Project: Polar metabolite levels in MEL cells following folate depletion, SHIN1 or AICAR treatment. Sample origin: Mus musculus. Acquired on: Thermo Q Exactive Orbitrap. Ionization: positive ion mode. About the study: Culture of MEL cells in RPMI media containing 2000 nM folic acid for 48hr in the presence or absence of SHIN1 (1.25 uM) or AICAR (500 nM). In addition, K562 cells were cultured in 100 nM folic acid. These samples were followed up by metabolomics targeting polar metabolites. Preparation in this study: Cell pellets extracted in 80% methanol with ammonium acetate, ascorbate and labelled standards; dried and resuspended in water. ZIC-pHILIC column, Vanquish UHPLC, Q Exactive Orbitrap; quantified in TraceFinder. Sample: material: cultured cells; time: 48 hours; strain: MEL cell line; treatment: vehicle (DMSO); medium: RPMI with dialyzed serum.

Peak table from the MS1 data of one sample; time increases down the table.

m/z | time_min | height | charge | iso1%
577.744 | 1.70 | 4.8e5 | 3 | 118
636.446 | 1.70 | 4.1e5 | 3 | 101
86.951 | 1.70 | 4.1e5 | - | -
758.030 | 1.70 | 4.0e5 | - | -
799.561 | 1.70 | 3.7e5 | - | -
850.250 | 1.70 | 3.7e5 | - | -
777.232 | 1.70 | 3.6e5 | - | -
719.466 | 1.70 | 3.5e5 | - | -
89.618 | 1.70 | 3.4e5 | - | -
858.101 | 1.70 | 3.3e5 | - | -
549.488 | 1.70 | 3.0e5 | - | -
82.731 | 1.70 | 2.9e5 | - | -
536.505 | 1.70 | 2.8e5 | 1 | 20
490.330 | 1.70 | 2.7e5 | - | -
468.317 | 1.70 | 2.5e5 | - | -
549.919 | 1.70 | 2.4e5 | - | -
532.353 | 1.70 | 2.4e5 | - | -
366.373 | 1.70 | 2.3e5 | 1 | 8
702.506 | 1.72 | 1.8e6 | 1 | 70
84.283 | 1.72 | 1.8e6 | - | -
184.073 | 1.72 | 1.8e6 | - | -
790.536 | 1.72 | 1.7e6 | 1 | 41
770.568 | 1.72 | 1.6e6 | 1 | 47
778.539 | 1.72 | 1.6e6 | 1 | 53
792.553 | 1.72 | 1.3e6 | 1 | 54
755.540 | 1.72 | 1.2e6 | - | -
820.619 | 1.72 | 1.2e6 | 1 | 50
369.352 | 1.72 | 1.1e6 | 1 | 29
769.553 | 1.72 | 1.1e6 | 2 | 69
802.594 | 1.72 | 1.0e6 | - | -
818.606 | 1.72 | 9.8e5 | 1 | 47
460.294 | 1.72 | 9.5e5 | - | -
87.176 | 1.72 | 8.6e5 | - | -
563.069 | 1.72 | 8.6e5 | 3 | 96
797.623 | 1.72 | 8.6e5 | - | -
763.533 | 1.72 | 8.1e5 | - | -
798.599 | 1.72 | 7.7e5 | - | -
704.009 | 1.72 | 7.4e5 | - | -
702.213 | 1.72 | 7.3e5 | - | -
685.203 | 1.72 | 7.2e5 | - | -
729.526 | 1.72 | 6.5e5 | - | -
689.492 | 1.72 | 6.1e5 | - | -
637.469 | 1.72 | 5.8e5 | - | -
548.394 | 1.72 | 5.6e5 | 3 | 143
785.514 | 1.72 | 5.5e5 | - | -
649.632 | 1.72 | 5.1e5 | - | -
732.486 | 1.72 | 5.1e5 | - | -
436.342 | 1.72 | 4.9e5 | 1 | 15
89.842 | 1.72 | 4.4e5 | - | -
814.075 | 1.72 | 4.4e5 | - | -
81.169 | 1.72 | 4.2e5 | - | -
463.131 | 1.72 | 4.2e5 | - | -
681.996 | 1.72 | 4.1e5 | - | -
84.060 | 1.72 | 4.0e5 | - | -
822.566 | 1.72 | 3.8e5 | - | -
778.046 | 1.72 | 3.7e5 | - | -
697.955 | 1.72 | 3.5e5 | - | -
84.731 | 1.72 | 3.3e5 | - | -
85.846 | 1.72 | 3.3e5 | - | -
504.367 | 1.72 | 3.2e5 | 3 | 89
83.066 | 1.72 | 3.0e5 | - | -
539.050 | 1.72 | 2.9e5 | - | -
490.026 | 1.72 | 2.9e5 | - | -
92.509 | 1.72 | 2.8e5 | - | -
413.266 | 1.72 | 2.6e5 | - | -
438.379 | 1.72 | 2.4e5 | - | -
280.162 | 1.72 | 2.3e5 | - | -
79.952 | 1.72 | 2.3e5 | - | -
724.527 | 1.75 | 1.4e6 | - | -
752.557 | 1.75 | 9.5e5 | 1 | 54
82.955 | 1.75 | 6.9e5 | - | -
767.576 | 1.75 | 6.6e5 | - | -
554.176 | 1.75 | 6.0e5 | - | -
758.641 | 1.75 | 6.0e5 | - | -
424.363 | 1.75 | 5.1e5 | - | -
519.043 | 1.75 | 4.9e5 | - | -
504.321 | 1.75 | 4.7e5 | - | -
536.166 | 1.75 | 4.0e5 | 1 | 21
741.480 | 1.75 | 3.7e5 | - | -
78.278 | 1.75 | 3.2e5 | - | -
548.347 | 1.75 | 2.9e5 | - | -
480.158 | 1.75 | 2.7e5 | - | -
260.157 | 1.75 | 2.3e5 | - | -
728.522 | 1.77 | 1.6e6 | - | -
774.563 | 1.77 | 9.7e5 | 1 | 62
371.101 | 1.77 | 7.3e5 | 1 | 35
700.527 | 1.77 | 6.5e5 | - | -
468.390 | 1.77 | 4.8e5 | - | -
512.416 | 1.77 | 4.6e5 | - | -
555.176 | 1.77 | 4.3e5 | - | -
336.311 | 1.77 | 3.8e5 | 1 | 11
539.385 | 1.77 | 3.2e5 | - | -
526.432 | 1.77 | 3.1e5 | - | -
311.314 | 1.77 | 3.0e5 | - | -
360.347 | 1.77 | 2.9e5 | - | -
81.617 | 1.77 | 2.9e5 | - | -
419.373 | 1.77 | 6.7e5 | - | -
416.268 | 1.77 | 4.2e5 | - | -
434.384 | 1.79 | 2.0e6 | 1 | 23
769.593 | 1.79 | 1.9e6 | - | -
